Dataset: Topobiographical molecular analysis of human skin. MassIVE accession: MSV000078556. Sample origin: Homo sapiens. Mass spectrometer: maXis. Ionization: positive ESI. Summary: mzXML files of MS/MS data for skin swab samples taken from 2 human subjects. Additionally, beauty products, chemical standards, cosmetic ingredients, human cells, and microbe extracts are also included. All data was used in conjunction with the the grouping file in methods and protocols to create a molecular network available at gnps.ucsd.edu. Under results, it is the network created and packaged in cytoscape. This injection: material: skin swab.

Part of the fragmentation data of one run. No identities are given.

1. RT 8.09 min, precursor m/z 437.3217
|m/z (Th)|relative abundance|
|-----|-----|
|170.1085|1.00|
|262.1369|1.00|
|138.1374|0.93|
|202.1684|0.93|
|391.3411|0.93|
|91.0529|0.90|
|107.0824|0.90|
|135.0794|0.90|
|159.1162|0.90|
|205.1077|0.90|
|95.0844|0.86|
|105.0716|0.83|
|133.0954|0.83|
|156.0869|0.83|
|185.1240|0.83|
|133.0789|0.79|
|183.2061|0.79|
|233.1313|0.79|
|389.2790|0.79|
|97.0603|0.76|
|263.1841|0.76|
|373.2868|0.76|

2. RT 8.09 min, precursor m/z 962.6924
|m/z (Th)|relative abundance|
|-----|-----|
|437.3331|1.00|
|505.3626|0.91|
|231.1109|0.82|
|319.1002|0.82|
|324.2456|0.79|
|173.1537|0.76|
|254.1355|0.76|
|246.2175|0.73|
|107.0844|0.70|
|404.1759|0.70|
|961.0204|0.70|
|117.0691|0.67|
|123.0794|0.67|
|153.0861|0.67|
|189.1469|0.67|
|251.1303|0.67|
|587.3651|0.67|
|722.3135|0.67|
|101.0612|0.64|
|115.0750|0.64|
|135.1164|0.64|
|217.0973|0.64|

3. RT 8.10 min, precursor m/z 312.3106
|m/z (Th)|relative abundance|
|-----|-----|
|149.0584|1.00|
|293.0333|0.38|
|168.1110|0.26|
|227.1175|0.24|
|94.9371|0.23|
|257.2446|0.22|
|293.2240|0.22|
|148.8454|0.21|
|187.1099|0.21|
|310.2307|0.21|
|105.0326|0.18|

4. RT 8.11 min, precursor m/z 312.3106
|m/z (Th)|relative abundance|
|-----|-----|
|149.0575|1.00|
|105.0328|0.13|
|214.0614|0.08|
|265.1714|0.07|
|123.0838|0.07|
|177.0882|0.06|
|188.1556|0.06|
|165.1314|0.06|
|193.1545|0.06|
|117.0648|0.06|
|163.0787|0.06|
|207.1743|0.06|
|229.2107|0.06|
|310.3019|0.06|
|310.3705|0.04|

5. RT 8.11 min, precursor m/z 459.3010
|m/z (Th)|relative abundance|
|-----|-----|
|423.3410|1.00|
|218.2060|0.82|
|135.1187|0.70|
|317.2844|0.70|
|289.1663|0.64|
|317.2348|0.64|
|423.4133|0.64|
|151.1464|0.61|
|439.3936|0.61|
|456.3789|0.61|
|185.1272|0.58|
|263.1938|0.58|
|457.3046|0.58|
|427.3593|0.48|

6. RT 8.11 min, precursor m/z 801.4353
|m/z (Th)|relative abundance|
|-----|-----|
|459.3208|1.00|
|365.1333|0.32|
|460.3235|0.26|
|366.1353|0.15|
|798.5590|0.09|
|489.3597|0.08|
|799.5690|0.07|
|538.5252|0.07|
|314.8702|0.07|
|463.3391|0.07|
|330.1976|0.06|
|211.1364|0.06|
|437.3422|0.06|
|438.3492|0.06|
|149.0954|0.06|
|303.1834|0.06|
|339.1082|0.06|
|461.3270|0.06|
|167.1405|0.06|
|231.1018|0.06|
|288.1664|0.06|
|335.1875|0.06|

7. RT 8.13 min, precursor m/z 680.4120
|m/z (Th)|relative abundance|
|-----|-----|
|365.1339|1.00|
|337.1019|0.62|
|366.1369|0.27|
|338.1063|0.07|
|677.4335|0.04|
|339.1054|0.04|
|367.1405|0.03|

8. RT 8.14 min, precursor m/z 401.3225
|m/z (Th)|relative abundance|
|-----|-----|
|291.2646|1.00|
|399.3042|0.69|
|383.3313|0.54|
|366.3289|0.37|
|337.1012|0.36|
|384.3288|0.35|
|117.0692|0.33|
|121.0651|0.33|
|111.1151|0.31|
|142.9811|0.31|
|273.0215|0.31|
|159.1170|0.30|
|95.0863|0.29|
|105.0716|0.29|
|107.0824|0.27|
|107.9606|0.27|
|116.9982|0.27|
|207.1429|0.27|
|128.0585|0.26|
|161.0917|0.26|
|299.1516|0.26|
|147.0776|0.25|

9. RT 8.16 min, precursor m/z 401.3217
|m/z (Th)|relative abundance|
|-----|-----|
|399.3079|1.00|
|291.2670|0.81|
|292.2640|0.33|
|180.1486|0.27|
|381.3529|0.23|
|243.1698|0.22|
|399.0760|0.22|
|119.0848|0.20|
|121.1001|0.20|
|197.1289|0.20|
|256.1553|0.20|
|185.1272|0.19|
|123.1125|0.18|
|213.1665|0.18|
|233.0342|0.18|
|251.0547|0.18|
|355.3825|0.18|
|281.2193|0.17|
|332.3001|0.17|
|384.3270|0.17|
|399.3569|0.17|
|169.1282|0.16|

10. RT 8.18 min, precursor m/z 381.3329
|m/z (Th)|relative abundance|
|-----|-----|
|159.1164|1.00|
|105.0672|0.79|
|133.0995|0.76|
|261.2578|0.68|
|145.0993|0.52|
|117.0664|0.46|
|147.1148|0.46|
|199.1466|0.45|
|241.1938|0.41|
|275.2665|0.39|
|173.1360|0.36|
|179.1732|0.34|
|193.1971|0.34|
|315.3044|0.34|
|132.0876|0.33|
|175.1562|0.32|
|254.8840|0.31|
|107.0803|0.30|
|109.1060|0.30|
|149.1332|0.29|
|214.1574|0.29|
|134.1043|0.28|

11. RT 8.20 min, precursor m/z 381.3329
|m/z (Th)|relative abundance|
|-----|-----|
|159.1145|1.00|
|145.0990|0.98|
|173.1293|0.77|
|131.0837|0.70|
|133.0986|0.59|
|137.1277|0.55|
|227.1775|0.46|
|261.2536|0.46|
|255.2107|0.45|
|241.1886|0.44|
|273.2515|0.44|
|187.1444|0.42|
|229.1948|0.41|
|201.1646|0.38|
|117.0682|0.38|
|179.1750|0.37|
|213.1606|0.36|
|215.1741|0.35|
|147.1144|0.33|
|111.1151|0.32|
|129.0639|0.30|
|134.1015|0.30|

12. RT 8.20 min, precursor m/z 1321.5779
|m/z (Th)|relative abundance|
|-----|-----|
|1317.6819|1.00|
|745.3462|0.68|
|177.0879|0.56|
|946.4401|0.53|
|377.1885|0.49|
|599.2733|0.41|
|1199.5978|0.41|
|1317.6378|0.40|
|1319.6842|0.40|
|1000.5168|0.37|
|209.0473|0.35|
|1318.6909|0.35|
|178.0970|0.32|
|244.0231|0.31|
|714.3953|0.31|
|395.2920|0.29|
|417.1813|0.29|
|434.2122|0.29|
|968.3258|0.29|
|201.1098|0.28|
|1145.5372|0.25|
|1316.7180|0.21|

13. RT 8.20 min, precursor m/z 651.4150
|m/z (Th)|relative abundance|
|-----|-----|
|337.1017|1.00|
|338.1059|0.18|
|649.4304|0.13|
|455.3008|0.05|
|313.1836|0.05|
|334.2055|0.04|
|263.1552|0.04|
|345.6638|0.04|
|252.1585|0.04|
|355.2101|0.04|
|563.5248|0.04|
|173.1434|0.04|
|195.1297|0.04|
|225.0728|0.04|
|448.9344|0.04|
|336.2950|0.03|
|371.2371|0.03|
|377.3219|0.03|
|633.4665|0.03|
|636.5276|0.03|
|178.1687|0.03|
|251.0736|0.03|

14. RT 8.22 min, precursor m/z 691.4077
|m/z (Th)|relative abundance|
|-----|-----|
|209.0766|1.00|
|653.4568|0.89|
|689.4112|0.77|
|415.2318|0.66|
|671.4539|0.66|
|483.3590|0.65|
|654.5076|0.46|
|416.2583|0.44|
|155.0703|0.41|
|228.1345|0.38|
|125.0904|0.37|
|435.1877|0.35|
|574.8566|0.35|
|647.4322|0.35|
|212.0910|0.34|
|575.3286|0.34|
|652.4545|0.34|
|688.2499|0.34|
|98.1072|0.32|
|142.9289|0.32|
|233.1709|0.32|
|368.9041|0.32|

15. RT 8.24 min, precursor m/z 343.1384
|m/z (Th)|relative abundance|
|-----|-----|
|163.0732|1.00|
|105.0320|0.23|
|164.0768|0.17|

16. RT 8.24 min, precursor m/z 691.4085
|m/z (Th)|relative abundance|
|-----|-----|
|227.1256|1.00|
|653.4604|0.78|
|397.2193|0.67|
|415.2315|0.64|
|654.4645|0.42|
|416.2328|0.40|
|483.3593|0.35|
|689.4951|0.31|
|125.0966|0.27|
|171.0994|0.23|
|484.3588|0.22|
|398.2224|0.20|
|228.1283|0.17|
|245.1397|0.16|
|123.0779|0.15|
|688.5005|0.15|
|417.2301|0.13|
|486.3681|0.13|
|655.4623|0.13|
|337.7477|0.12|
|212.0909|0.11|
|246.1302|0.11|

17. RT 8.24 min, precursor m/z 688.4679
|m/z (Th)|relative abundance|
|-----|-----|
|397.2205|1.00|
|227.1260|0.96|
|415.2300|0.84|
|653.4592|0.81|
|483.3663|0.73|
|654.4601|0.30|
|484.3750|0.25|
|655.4678|0.22|
|416.2360|0.20|
|125.0925|0.18|
|228.1285|0.17|
|413.2202|0.16|
|97.0988|0.14|
|171.0992|0.13|
|107.0846|0.12|
|671.4792|0.12|
|672.4722|0.11|
|686.4949|0.10|
|398.2200|0.09|
|245.1369|0.09|
|189.1093|0.08|
|365.1377|0.08|

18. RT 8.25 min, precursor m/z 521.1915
|m/z (Th)|relative abundance|
|-----|-----|
|519.3511|1.00|
|105.0344|0.70|
|311.2905|0.65|
|347.2700|0.45|
|397.2392|0.39|
|420.2407|0.37|
|243.1729|0.35|
|498.4633|0.35|
|277.2228|0.34|
|123.0397|0.32|
|328.9633|0.32|
|518.3509|0.32|
|383.2538|0.31|
|478.3060|0.31|
|485.3925|0.31|
|243.0706|0.30|
|253.0749|0.28|
|348.2079|0.28|
|365.1295|0.28|
|487.4149|0.28|
|115.1092|0.27|
|133.0835|0.27|

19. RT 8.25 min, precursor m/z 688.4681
|m/z (Th)|relative abundance|
|-----|-----|
|415.2298|1.00|
|397.2201|0.86|
|227.1246|0.77|
|653.4600|0.63|
|483.3652|0.59|
|416.2332|0.28|
|654.4639|0.24|
|484.3678|0.20|
|125.0940|0.17|
|171.0999|0.17|
|398.2212|0.17|
|228.1283|0.15|
|671.4720|0.09|
|97.0987|0.09|
|655.4656|0.07|
|672.4628|0.06|
|365.1359|0.06|
|417.2389|0.06|
|107.0839|0.05|
|123.0761|0.05|
|399.2218|0.05|
|229.1317|0.05|

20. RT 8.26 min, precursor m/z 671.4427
|m/z (Th)|relative abundance|
|-----|-----|
|415.2296|1.00|
|227.1250|0.83|
|397.2193|0.67|
|653.4622|0.58|
|483.3661|0.43|
|654.4654|0.36|
|484.3675|0.34|
|416.2320|0.34|
|125.0931|0.30|
|398.2252|0.25|
|245.1394|0.21|
|228.1317|0.17|
|655.4685|0.14|
|97.1003|0.11|
|637.4558|0.09|
|143.1024|0.09|
|668.4786|0.08|
|153.0967|0.07|
|156.1068|0.07|
|417.2369|0.07|
|285.1737|0.06|
|399.2290|0.06|

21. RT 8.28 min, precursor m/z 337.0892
|m/z (Th)|relative abundance|
|-----|-----|
|298.3071|1.00|
|191.1812|0.11|
|335.1802|0.11|
|298.2431|0.10|
|299.3068|0.10|
|156.1143|0.09|
|265.8680|0.09|
|334.8600|0.09|
|119.0848|0.09|
|256.2698|0.09|
|257.1554|0.08|
|270.9623|0.08|
|279.1992|0.08|
|321.2846|0.08|

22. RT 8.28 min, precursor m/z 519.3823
|m/z (Th)|relative abundance|
|-----|-----|
|177.0898|1.00|
|510.8894|0.70|
|513.3641|0.59|
|105.0336|0.52|
|173.1545|0.52|
|511.3853|0.49|
|513.8723|0.48|
|337.1049|0.42|
|477.3089|0.42|
|345.1317|0.39|
|327.2923|0.38|
|516.2501|0.34|
|517.3687|0.34|
|272.1943|0.32|
|312.2159|0.32|
|243.1666|0.30|
|272.6996|0.29|
|377.2076|0.29|
|515.9836|0.29|
|178.0956|0.28|
|221.1144|0.27|
|478.3451|0.27|

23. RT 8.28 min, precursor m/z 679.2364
|m/z (Th)|relative abundance|
|-----|-----|
|365.1338|1.00|
|337.1026|0.62|
|366.1379|0.31|
|338.1021|0.11|
|367.1389|0.07|
|283.2637|0.05|
|339.1010|0.03|

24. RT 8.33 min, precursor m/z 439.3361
|m/z (Th)|relative abundance|
|-----|-----|
|105.0675|1.00|
|95.0824|0.83|
|129.0638|0.81|
|119.0841|0.79|
|423.3548|0.75|
|109.0992|0.68|
|394.3043|0.66|
|437.3705|0.66|
|173.1072|0.57|
|133.0789|0.55|
|233.1905|0.55|
|149.0950|0.53|
|215.1845|0.51|
|146.1016|0.49|
|203.1789|0.47|
|301.2134|0.47|
|143.0833|0.45|
|295.0311|0.45|
|419.3077|0.45|
|437.3996|0.45|
|283.2065|0.43|
|121.1001|0.42|

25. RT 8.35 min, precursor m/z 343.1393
|m/z (Th)|relative abundance|
|-----|-----|
|163.0733|1.00|
|105.0322|0.36|
|164.0776|0.14|
|106.0365|0.06|
|211.1595|0.04|
|341.2699|0.04|

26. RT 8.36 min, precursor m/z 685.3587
|m/z (Th)|relative abundance|
|-----|-----|
|683.5337|1.00|
|649.4609|0.91|
|135.0794|0.80|
|209.1593|0.69|
|185.0352|0.66|
|242.1074|0.66|
|338.1046|0.66|
|435.2193|0.66|
|681.5685|0.66|
|147.1113|0.63|
|177.0901|0.63|
|277.1829|0.63|
|399.2506|0.63|
|279.1991|0.60|
|682.3965|0.60|
|139.1112|0.57|
|222.1235|0.57|
|342.2670|0.57|
|423.3682|0.57|
|651.4714|0.57|
|681.4585|0.57|
|228.1313|0.54|

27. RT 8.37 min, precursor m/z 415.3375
|m/z (Th)|relative abundance|
|-----|-----|
|401.2207|1.00|
|273.0246|0.67|
|413.1837|0.61|
|105.0322|0.56|
|143.0833|0.54|
|395.3608|0.46|
|119.0893|0.43|
|413.2796|0.39|
|121.0663|0.37|
|139.0759|0.37|
|278.1801|0.37|
|291.0219|0.37|
|175.1140|0.36|
|201.2422|0.36|
|397.3404|0.36|
|157.0969|0.34|
|149.0977|0.33|
|121.0235|0.31|
|201.1068|0.31|
|349.0986|0.31|
|380.3438|0.31|
|100.0464|0.30|

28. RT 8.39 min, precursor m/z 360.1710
|m/z (Th)|relative abundance|
|-----|-----|
|163.0736|1.00|
|105.0320|0.53|
|164.0762|0.11|
|106.0345|0.06|

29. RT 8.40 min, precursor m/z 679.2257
|m/z (Th)|relative abundance|
|-----|-----|
|365.1330|1.00|
|337.1024|0.60|
|366.1356|0.32|
|338.1037|0.18|
|341.2693|0.05|
|293.2067|0.04|
|177.0888|0.04|
|677.4597|0.04|
|676.5988|0.03|

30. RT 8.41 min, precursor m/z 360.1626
|m/z (Th)|relative abundance|
|-----|-----|
|163.0736|1.00|
|105.0313|0.28|
|164.0771|0.14|
|106.0341|0.03|

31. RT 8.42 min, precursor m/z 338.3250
|m/z (Th)|relative abundance|
|-----|-----|
|321.3127|1.00|
|303.3047|0.74|
|109.0982|0.34|
|128.1031|0.30|
|97.1010|0.29|
|304.3033|0.28|
|322.3181|0.25|
|135.1132|0.21|
|212.1994|0.21|
|114.0892|0.20|
|198.1856|0.19|
|125.0936|0.19|
|240.2278|0.19|
|149.1323|0.17|
|142.1203|0.15|
|254.2411|0.15|
|95.0823|0.14|
|163.1484|0.14|
|171.1541|0.14|
|111.1172|0.14|
|153.1204|0.14|
|219.2056|0.14|

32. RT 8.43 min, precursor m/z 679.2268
|m/z (Th)|relative abundance|
|-----|-----|
|365.1330|1.00|
|337.1016|0.58|
|366.1354|0.26|
|283.2618|0.07|
|338.1039|0.06|
|367.1384|0.04|
|677.6065|0.04|
|676.6022|0.03|

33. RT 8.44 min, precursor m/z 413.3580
|m/z (Th)|relative abundance|
|-----|-----|
|395.3636|1.00|
|159.1140|0.26|
|396.3684|0.23|
|227.1797|0.22|
|411.3571|0.16|
|185.1277|0.15|
|145.1012|0.13|
|397.3750|0.12|
|117.0676|0.12|
|161.1290|0.12|
|241.1935|0.11|
|297.2617|0.11|
|147.1145|0.11|
|275.2712|0.11|
|91.0520|0.10|
|187.1437|0.10|
|133.1011|0.10|
|255.2130|0.09|
|109.1018|0.09|
|315.3184|0.09|
|177.0885|0.08|
|93.0699|0.08|

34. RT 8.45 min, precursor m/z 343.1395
|m/z (Th)|relative abundance|
|-----|-----|
|163.0735|1.00|
|105.0316|0.44|
|164.0763|0.21|
|327.0746|0.08|
|134.0761|0.06|
|291.1847|0.05|
|323.3368|0.05|
|106.0316|0.05|
|239.1989|0.05|
|325.2881|0.05|
|278.8769|0.04|
|290.2898|0.04|
|300.1929|0.04|
|341.2645|0.04|
|307.2801|0.04|
|327.1959|0.03|

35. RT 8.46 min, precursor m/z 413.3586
|m/z (Th)|relative abundance|
|-----|-----|
|395.3635|1.00|
|411.3594|0.51|
|396.3668|0.44|
|159.1152|0.42|
|255.2093|0.17|
|213.1601|0.16|
|105.0685|0.15|
|201.1612|0.15|
|117.0700|0.13|
|247.2424|0.13|
|157.1012|0.12|
|107.0828|0.12|
|173.1284|0.11|
|177.1267|0.11|
|145.0999|0.11|
|171.1151|0.11|
|131.0844|0.10|
|95.0834|0.09|
|231.1713|0.09|
|161.1289|0.09|
|177.0871|0.09|
|133.1003|0.09|

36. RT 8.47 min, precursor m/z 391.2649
|m/z (Th)|relative abundance|
|-----|-----|
|149.0208|1.00|
|167.0321|0.35|
|145.0979|0.27|
|133.0989|0.12|
|173.1273|0.12|
|213.1635|0.12|
|159.1168|0.12|
|195.1187|0.12|
|147.1162|0.11|
|131.0796|0.10|
|251.0428|0.09|
|289.2890|0.09|
|129.0683|0.09|
|241.1864|0.08|
|177.0940|0.07|
|236.9841|0.07|
|113.1291|0.07|
|168.0258|0.07|
|175.1456|0.07|
|125.1303|0.07|
|261.1560|0.07|
|337.1047|0.07|

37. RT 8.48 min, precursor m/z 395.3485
|m/z (Th)|relative abundance|
|-----|-----|
|145.0993|1.00|
|133.0990|0.56|
|159.1152|0.54|
|147.1132|0.46|
|173.1291|0.35|
|275.2713|0.34|
|131.0825|0.31|
|105.0677|0.27|
|157.0991|0.23|
|241.1920|0.22|
|91.0515|0.21|
|255.2086|0.21|
|289.2883|0.20|
|193.1897|0.19|
|117.0694|0.18|
|125.1312|0.18|
|247.2395|0.18|
|213.1648|0.17|
|161.1299|0.16|
|129.0647|0.16|
|146.1009|0.15|
|111.1153|0.15|

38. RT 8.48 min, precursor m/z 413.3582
|m/z (Th)|relative abundance|
|-----|-----|
|395.3623|1.00|
|396.3643|0.29|
|109.0993|0.28|
|159.1154|0.28|
|411.3552|0.22|
|119.0834|0.20|
|147.1137|0.18|
|105.0671|0.17|
|187.1424|0.14|
|126.1375|0.14|
|255.2204|0.14|
|95.0862|0.13|
|137.1344|0.13|
|214.1631|0.12|
|247.2073|0.12|
|133.0995|0.12|
|177.0900|0.12|
|162.1355|0.11|
|227.1738|0.11|
|275.2664|0.11|
|151.1464|0.11|
|201.1576|0.11|

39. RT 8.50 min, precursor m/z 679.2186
|m/z (Th)|relative abundance|
|-----|-----|
|365.1323|1.00|
|337.1024|0.50|
|366.1356|0.25|
|338.1051|0.11|
|283.2625|0.08|
|367.1387|0.05|
|676.5974|0.04|
|677.6143|0.03|
|339.1096|0.03|

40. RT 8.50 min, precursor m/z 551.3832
|m/z (Th)|relative abundance|
|-----|-----|
|295.2239|1.00|
|548.9250|0.84|
|115.1112|0.50|
|548.4244|0.48|
|533.4512|0.46|
|549.4213|0.45|
|540.4185|0.38|
|277.2115|0.35|
|542.3890|0.35|
|189.1096|0.32|
|293.1705|0.31|
|301.2201|0.31|
|337.0983|0.29|
|539.9107|0.28|
|296.2263|0.27|
|173.1578|0.25|
|121.1000|0.25|
|195.1351|0.25|
|540.9170|0.24|
|543.3781|0.24|
|214.1543|0.23|
|233.1685|0.22|

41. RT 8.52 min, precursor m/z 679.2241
|m/z (Th)|relative abundance|
|-----|-----|
|365.1334|1.00|
|337.1017|0.57|
|366.1354|0.38|
|338.1055|0.14|
|283.2584|0.11|
|676.6041|0.07|
|677.6152|0.06|
|676.5017|0.04|
|284.2650|0.04|
|367.1409|0.04|
|677.4721|0.03|

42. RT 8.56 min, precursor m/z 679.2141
|m/z (Th)|relative abundance|
|-----|-----|
|365.1338|1.00|
|337.1002|0.51|
|366.1343|0.19|
|338.1042|0.11|
|367.1414|0.06|
|676.6112|0.05|
|283.2589|0.05|
|284.2653|0.04|

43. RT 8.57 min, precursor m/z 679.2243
|m/z (Th)|relative abundance|
|-----|-----|
|365.1331|1.00|
|337.1025|0.88|
|366.1358|0.29|
|338.1032|0.12|
|283.2619|0.06|
|677.4627|0.06|
|676.6149|0.04|
|339.1126|0.04|
|677.6097|0.04|
|675.4703|0.04|
|676.4893|0.04|
|273.1890|0.03|

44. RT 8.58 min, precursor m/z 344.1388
|m/z (Th)|relative abundance|
|-----|-----|
|163.0735|1.00|
|105.0320|0.52|
|164.0762|0.29|
|151.0951|0.06|
|163.1040|0.05|
|199.0624|0.05|
|209.1564|0.05|
|264.2302|0.05|
|311.1804|0.05|
|95.0417|0.05|
|166.0832|0.05|
|291.1882|0.05|
|327.0782|0.05|
|122.9228|0.04|
|303.0727|0.04|
|165.0763|0.04|
|106.0347|0.04|

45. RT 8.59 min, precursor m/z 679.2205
|m/z (Th)|relative abundance|
|-----|-----|
|365.1338|1.00|
|337.1017|0.62|
|366.1370|0.31|
|338.1054|0.19|
|367.1382|0.06|
|676.6045|0.06|
|283.2616|0.05|
|677.6089|0.04|

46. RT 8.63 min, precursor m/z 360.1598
|m/z (Th)|relative abundance|
|-----|-----|
|163.0734|1.00|
|105.0322|0.30|
|164.0775|0.11|

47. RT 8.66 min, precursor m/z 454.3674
|m/z (Th)|relative abundance|
|-----|-----|
|436.3754|1.00|
|179.1072|0.38|
|437.3759|0.26|
|111.0416|0.18|
|415.3578|0.13|
|135.0810|0.12|
|413.1813|0.12|
|438.3775|0.12|
|180.1080|0.10|
|135.1152|0.10|
|325.2597|0.10|
|156.1168|0.09|
|315.1668|0.09|
|377.1945|0.09|
|119.0827|0.08|
|391.2823|0.08|
|112.0412|0.08|
|112.0812|0.08|
|407.3653|0.08|
|175.0129|0.08|
|197.1205|0.08|
|239.1438|0.08|

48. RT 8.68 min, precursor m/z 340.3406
|m/z (Th)|relative abundance|
|-----|-----|
|163.0734|1.00|
|338.1068|0.94|
|105.0315|0.54|
|161.0943|0.08|
|310.0522|0.06|
|239.1468|0.05|
|135.1118|0.05|
|123.0794|0.05|
|307.0488|0.05|
|327.0621|0.05|
|229.0969|0.04|
|337.1086|0.04|
|287.1482|0.04|
|307.2962|0.04|
|319.8039|0.04|
|141.1092|0.04|
|214.7631|0.04|
|321.3025|0.04|
|324.2958|0.04|
|338.3279|0.04|

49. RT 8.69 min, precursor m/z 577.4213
|m/z (Th)|relative abundance|
|-----|-----|
|568.9350|1.00|
|337.1030|0.58|
|569.9355|0.52|
|571.4087|0.46|
|173.1527|0.40|
|269.7139|0.29|
|231.1913|0.28|
|366.1350|0.26|
|569.4336|0.25|
|365.1334|0.24|
|575.4092|0.22|
|571.9164|0.19|
|369.2440|0.19|
|241.1989|0.18|
|272.6997|0.18|
|327.7600|0.17|
|540.8995|0.17|
|163.1117|0.17|
|250.2049|0.17|
|258.8959|0.17|
|356.7841|0.17|
|570.4404|0.17|

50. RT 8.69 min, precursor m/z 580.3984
|m/z (Th)|relative abundance|
|-----|-----|
|577.4478|1.00|
|578.4450|0.71|
|568.9303|0.63|
|577.9476|0.59|
|569.4239|0.50|
|571.4067|0.44|
|571.9125|0.40|
|173.1512|0.28|
|578.4021|0.28|
|330.2376|0.26|
|115.1092|0.23|
|369.2592|0.19|
|570.4388|0.18|
|397.3938|0.16|
|429.2838|0.16|
|269.7234|0.15|
|569.9349|0.15|
|214.1517|0.15|
|328.2677|0.14|
|546.4113|0.14|
|140.1073|0.14|
|272.1933|0.14|

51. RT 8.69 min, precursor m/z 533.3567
|m/z (Th)|relative abundance|
|-----|-----|
|365.1318|1.00|
|495.3949|0.64|
|123.0441|0.51|
|288.2813|0.51|
|309.8852|0.51|
|531.3474|0.51|
|227.1985|0.47|
|105.0349|0.45|
|141.1234|0.45|
|184.1708|0.45|
|491.1529|0.45|
|491.4041|0.45|
|163.0686|0.43|
|219.2116|0.43|
|235.1300|0.43|
|531.3847|0.43|
|531.4391|0.43|
|121.0979|0.40|
|162.0597|0.40|
|245.1331|0.40|
|277.2095|0.40|
|295.2019|0.40|

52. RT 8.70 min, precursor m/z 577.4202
|m/z (Th)|relative abundance|
|-----|-----|
|568.9313|1.00|
|569.4341|0.77|
|571.4172|0.33|
|337.1053|0.26|
|173.1510|0.25|
|365.1328|0.22|
|269.7111|0.21|
|175.1284|0.19|
|571.9102|0.17|
|231.1911|0.17|
|569.9339|0.15|
|330.2282|0.14|
|117.0892|0.13|
|243.1805|0.12|
|575.4086|0.12|
|338.1139|0.12|
|107.0906|0.10|
|261.1060|0.10|
|485.3319|0.10|
|115.1109|0.09|
|265.2491|0.09|
|301.7209|0.09|

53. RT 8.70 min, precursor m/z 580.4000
|m/z (Th)|relative abundance|
|-----|-----|
|578.4473|1.00|
|577.4438|0.91|
|577.9451|0.86|
|569.4318|0.62|
|568.9240|0.38|
|115.1086|0.26|
|569.9373|0.26|
|571.4116|0.26|
|267.1565|0.18|
|173.1513|0.17|
|571.9092|0.17|
|116.1138|0.16|
|572.4044|0.16|
|214.1527|0.15|
|301.2116|0.15|
|308.2448|0.13|
|572.9225|0.13|
|525.9577|0.12|
|298.7376|0.12|
|531.4526|0.12|
|542.9079|0.12|
|233.2041|0.11|

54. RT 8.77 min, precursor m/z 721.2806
|m/z (Th)|relative abundance|
|-----|-----|
|283.2627|1.00|
|365.1341|0.28|
|337.0975|0.19|
|284.2646|0.18|
|719.4885|0.15|
|411.3646|0.13|
|718.5698|0.13|
|381.1046|0.12|
|599.2668|0.11|
|717.5421|0.10|
|177.0891|0.09|
|461.2934|0.09|
|719.6043|0.09|
|310.2902|0.09|
|153.1672|0.09|
|179.1040|0.09|
|281.2126|0.09|
|600.2762|0.09|
|273.1871|0.08|
|377.1918|0.08|
|435.3770|0.08|
|714.4163|0.08|

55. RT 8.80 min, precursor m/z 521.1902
|m/z (Th)|relative abundance|
|-----|-----|
|180.0846|1.00|
|105.0308|0.90|
|477.3020|0.84|
|365.1288|0.79|
|319.2495|0.66|
|266.2540|0.63|
|441.3585|0.63|
|123.9434|0.61|
|417.3845|0.58|
|133.0812|0.55|
|178.0977|0.55|
|282.2639|0.55|
|506.5379|0.55|
|285.2748|0.53|
|383.2539|0.53|
|391.7032|0.53|
|519.2903|0.53|
|314.2745|0.50|
|378.2030|0.50|
|383.9315|0.50|
|442.3452|0.50|
|479.3502|0.50|

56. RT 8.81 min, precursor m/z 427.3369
|m/z (Th)|relative abundance|
|-----|-----|
|409.3442|1.00|
|410.3471|0.28|
|269.1860|0.25|
|425.2854|0.18|
|173.0936|0.16|
|235.1758|0.07|
|391.3280|0.07|
|408.3343|0.06|
|337.6929|0.06|
|408.8419|0.05|
|121.1001|0.05|
|200.1579|0.05|
|412.3494|0.05|
|177.1590|0.05|
|209.1479|0.05|
|241.1927|0.05|
|247.2356|0.05|
|129.0730|0.05|
|201.1549|0.05|
|203.1761|0.05|
|205.1989|0.05|
|127.1131|0.05|

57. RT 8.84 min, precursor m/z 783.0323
|m/z (Th)|relative abundance|
|-----|-----|
|781.0892|1.00|
|780.5899|0.74|
|115.1116|0.21|
|471.2990|0.18|
|365.1349|0.16|
|117.0885|0.13|
|337.0990|0.13|
|173.1533|0.13|
|231.1921|0.13|
|768.6053|0.11|
|617.4664|0.10|
|137.1018|0.10|
|750.5880|0.10|
|779.5558|0.10|
|781.4700|0.10|
|107.9647|0.09|
|202.1260|0.09|
|233.1736|0.09|
|284.2665|0.09|
|298.8578|0.09|
|301.2928|0.09|
|751.5969|0.09|

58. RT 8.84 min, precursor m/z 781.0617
|m/z (Th)|relative abundance|
|-----|-----|
|283.2590|1.00|
|365.1328|0.82|
|778.6729|0.80|
|337.1045|0.54|
|115.1082|0.43|
|231.1955|0.41|
|779.2639|0.39|
|778.5864|0.38|
|445.3103|0.37|
|284.2633|0.34|
|406.8101|0.34|
|173.1490|0.32|
|338.1083|0.32|
|409.2679|0.32|
|551.3717|0.32|
|117.0916|0.31|
|303.0207|0.31|
|159.1169|0.30|
|484.3688|0.30|
|221.1527|0.29|
|315.1807|0.29|
|351.2119|0.29|

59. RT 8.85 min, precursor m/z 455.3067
|m/z (Th)|relative abundance|
|-----|-----|
|175.0140|1.00|
|315.1741|0.22|
|141.1095|0.14|
|176.0167|0.13|
|193.0280|0.10|
|240.1531|0.10|
|151.0755|0.07|
|453.3864|0.06|
|209.1478|0.06|
|370.2683|0.06|
|175.0420|0.06|
|112.0916|0.06|
|414.3974|0.06|
|207.0398|0.05|
|217.0796|0.05|
|261.1013|0.05|
|267.2637|0.05|
|116.0795|0.05|
|453.3131|0.05|
|177.0240|0.05|
|316.1733|0.05|
|403.3288|0.05|

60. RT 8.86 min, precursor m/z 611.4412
|m/z (Th)|relative abundance|
|-----|-----|
|423.3596|1.00|
|424.3624|0.44|
|309.2742|0.13|
|425.3653|0.11|
|295.2236|0.10|
|609.4473|0.10|
|285.2231|0.10|
|214.1529|0.09|
|231.1744|0.09|
|177.0860|0.08|
|123.1134|0.08|
|277.2119|0.08|
|105.0315|0.07|
|593.4463|0.07|
|173.1194|0.07|
|175.1039|0.07|
|189.1086|0.07|
|196.1251|0.07|
|310.2710|0.07|
|347.2771|0.06|
|165.1237|0.06|
|293.2045|0.06|
